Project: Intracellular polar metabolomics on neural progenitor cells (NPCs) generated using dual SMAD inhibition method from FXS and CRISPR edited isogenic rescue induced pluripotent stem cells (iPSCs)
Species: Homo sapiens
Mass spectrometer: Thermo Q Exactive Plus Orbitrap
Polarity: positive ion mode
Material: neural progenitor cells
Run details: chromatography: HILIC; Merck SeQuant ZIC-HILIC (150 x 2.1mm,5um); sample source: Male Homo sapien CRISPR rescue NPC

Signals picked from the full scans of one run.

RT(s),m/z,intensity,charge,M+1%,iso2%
55,100.051,6.1e4,-,-,-
55,245.113,5.1e4,-,-,-
55,124.041,4.4e4,-,-,-
55,203.139,4.0e4,-,-,-
56,127.087,5.1e5,-,-,-
56,208.023,1.1e5,-,-,-
56,103.087,5.7e4,-,-,-
56,178.108,4.8e4,-,-,-
56,227.139,4.6e4,-,-,-
56,200.075,4.5e4,-,-,-
58,192.175,1.5e5,-,-,-
58,71.061,6.1e4,-,-,-
58,214.984,5.5e4,-,-,-
58,174.112,5.2e4,-,-,-
59,104.104,5.0e4,-,-,-
59,206.081,5.0e4,-,-,-
59,190.134,4.8e4,-,-,-
59,344.227,4.1e4,-,-,-
61,259.190,6.0e4,-,-,-
61,165.077,5.7e4,-,-,-
61,132.056,5.1e4,-,-,-
61,150.091,4.4e4,-,-,-
62,206.129,6.9e4,-,-,-
62,193.108,5.9e4,-,-,-
62,138.091,5.4e4,-,-,-
64,178.116,8.7e4,-,-,-
64,184.181,6.6e4,-,-,-
64,168.076,6.0e4,-,-,-
64,156.991,5.7e4,-,-,-
64,240.109,5.7e4,-,-,-
64,208.133,4.6e4,-,-,-
64,150.066,4.6e4,-,-,-
64,228.123,4.0e4,-,-,-
64,235.107,3.9e4,-,-,-
65,205.108,5.7e4,-,-,-
65,196.064,4.9e4,-,-,-
65,208.097,4.8e4,-,-,-
65,75.058,4.3e4,-,-,-
66,178.130,6.3e4,-,-,-
66,228.134,5.5e4,-,-,-
66,232.108,5.3e4,-,-,-
66,235.080,4.9e4,-,-,-
66,200.058,4.5e4,-,-,-
68,123.067,6.4e4,-,-,-
68,223.165,5.7e4,-,-,-
68,116.090,5.5e4,-,-,-
68,210.080,4.5e4,-,-,-
69,118.091,1.4e5,-,-,-
69,118.083,9.7e4,-,-,-
69,337.296,8.2e4,-,-,-
69,136.067,6.8e4,-,-,-
69,213.232,5.5e4,-,-,-
69,226.107,4.4e4,-,-,-
71,140.034,5.9e4,-,-,-
71,182.165,5.3e4,-,-,-
71,180.065,4.5e4,-,-,-
71,409.271,4.2e4,-,-,-
72,178.108,5.1e4,-,-,-
74,142.123,4.5e4,-,-,-
75,127.087,5.3e5,-,-,-
75,319.072,6.5e4,-,-,-
75,224.103,4.6e4,-,-,-
75,133.079,4.2e4,-,-,-
75,214.099,4.1e4,-,-,-
77,141.138,5.7e4,-,-,-
77,112.112,5.1e4,-,-,-
77,221.186,4.8e4,-,-,-
77,172.112,4.2e4,-,-,-
78,152.057,1.3e5,-,-,-
78,222.148,5.6e4,-,-,-
78,227.139,5.3e4,-,-,-
78,123.051,4.7e4,-,-,-
78,104.104,4.2e4,-,-,-
79,97.040,6.9e4,-,-,-
79,97.029,5.2e4,-,-,-
79,128.107,4.8e4,-,-,-
81,196.133,7.0e4,-,-,-
81,193.154,5.6e4,-,-,-
81,232.154,5.4e4,-,-,-
81,163.133,4.1e4,-,-,-
82,138.091,5.5e4,-,-,-
84,160.076,5.6e4,-,-,-
85,150.066,5.1e4,-,-,-
85,428.275,4.1e4,-,-,-
87,178.132,9.4e4,-,-,-
87,168.076,6.2e4,-,-,-
87,228.134,5.6e4,-,-,-
87,196.097,4.5e4,-,-,-
87,245.113,4.4e4,-,-,-
88,215.139,5.7e4,-,-,-
88,353.206,4.8e4,-,-,-
88,132.056,4.0e4,-,-,-
90,248.113,5.2e4,-,-,-
91,164.057,6.5e4,-,-,-
91,171.138,5.2e4,-,-,-
91,117.066,5.0e4,-,-,-
91,153.077,5.0e4,-,-,-
91,192.088,4.7e4,-,-,-
92,130.123,4.3e5,1,8,-
92,206.154,3.6e5,1,15,-
92,140.082,2.1e5,-,-,-
92,207.088,6.6e4,-,-,-
92,198.149,6.3e4,-,-,-
92,141.051,6.0e4,-,-,-
92,140.034,5.9e4,-,-,-
92,113.090,5.6e4,-,-,-
92,239.248,4.7e4,-,-,-
92,150.091,4.6e4,-,-,-
92,353.145,4.5e4,-,-,-
92,178.086,4.4e4,-,-,-
92,187.144,4.2e4,-,-,-
92,219.087,4.2e4,-,-,-
94,163.098,1.8e5,-,-,-
94,140.070,1.1e5,-,-,-
94,118.091,1.0e5,-,-,-
94,182.190,8.9e4,-,-,-
94,319.072,6.0e4,-,-,-
94,240.113,5.7e4,-,-,-
94,174.112,4.5e4,-,-,-
94,113.060,4.1e4,-,-,-
95,180.088,5.6e4,-,-,-
95,235.080,5.5e4,-,-,-
95,156.990,4.3e4,-,-,-
95,156.138,3.9e4,-,-,-
97,149.071,4.5e5,-,-,-
97,238.199,1.9e5,-,-,-
97,211.180,1.3e5,-,-,-
97,118.082,1.3e5,-,-,-
97,179.093,6.8e4,-,-,-
97,161.128,6.0e4,-,-,-
97,165.077,5.1e4,-,-,-
97,128.143,4.8e4,-,-,-
98,72.081,4.5e5,-,-,-
98,339.311,1.6e5,-,-,-
98,174.077,5.4e4,-,-,-
98,128.090,5.2e4,-,-,-
98,119.118,5.0e4,-,-,-
98,208.133,4.9e4,-,-,-
98,124.041,4.9e4,-,-,-
98,218.092,4.3e4,-,-,-
100,199.217,1.3e5,-,-,-
100,142.105,6.2e4,-,-,-
100,222.123,4.9e4,-,-,-
100,184.144,4.0e4,-,-,-
103,126.103,3.4e5,-,-,-
103,97.029,3.9e4,-,-,-
104,210.196,8.4e4,-,-,-
104,169.133,6.5e4,-,-,-
105,196.108,5.9e4,-,-,-
107,577.519,4.6e5,1,33,-
107,363.289,3.3e5,-,-,-
107,365.305,3.2e5,-,-,-
107,337.273,2.8e5,-,-,-
107,361.273,1.5e5,-,-,-
107,222.116,1.3e5,-,-,-
107,208.023,1.2e5,-,-,-
107,313.273,9.4e4,-,-,-
108,629.550,5.6e5,1,44,-
108,625.519,5.0e5,1,48,-
108,532.355,4.7e5,1,31,-
108,842.588,3.9e5,1,45,29
108,838.559,3.1e5,1,51,-
108,816.573,3.0e5,1,41,-
108,902.574,2.9e5,1,60,-
108,810.527,2.8e5,1,47,-
108,801.552,2.8e5,-,-,-
108,887.563,2.6e5,1,62,-
108,786.527,2.1e5,-,-,-
108,575.503,1.7e5,-,-,-
108,203.154,1.1e5,-,-,-
110,490.425,4.6e5,-,-,-
110,760.512,4.1e5,1,40,-
110,689.148,3.1e5,3,102,-
110,603.535,3.1e5,1,31,-
110,804.575,3.0e5,2,96,-
110,219.174,2.9e5,-,-,-
110,708.512,2.8e5,-,-,-
110,778.573,2.3e5,1,61,-
110,473.398,2.0e5,-,-,-
110,344.261,2.0e5,-,-,-
110,165.091,1.4e5,-,-,-
110,601.518,1.3e5,-,-,-
111,429.372,6.0e5,-,-,-
111,848.600,5.8e5,2,75,-
111,716.522,5.5e5,1,47,-
111,980.678,5.5e5,2,118,-
111,742.537,4.7e5,1,40,-
111,826.588,4.1e5,2,95,-
111,654.331,4.0e5,-,-,-
111,718.499,3.8e5,3,104,-
111,703.823,3.6e5,3,140,-
111,794.567,3.1e5,-,-,-
111,796.582,3.0e5,-,-,-
111,84.396,3.0e5,-,-,-
111,754.572,2.8e5,-,-,-
111,780.589,2.8e5,1,56,-
111,740.522,2.7e5,-,-,-
111,747.850,2.6e5,3,122,-
111,862.630,2.2e5,-,-,-
111,637.305,2.1e5,-,-,-
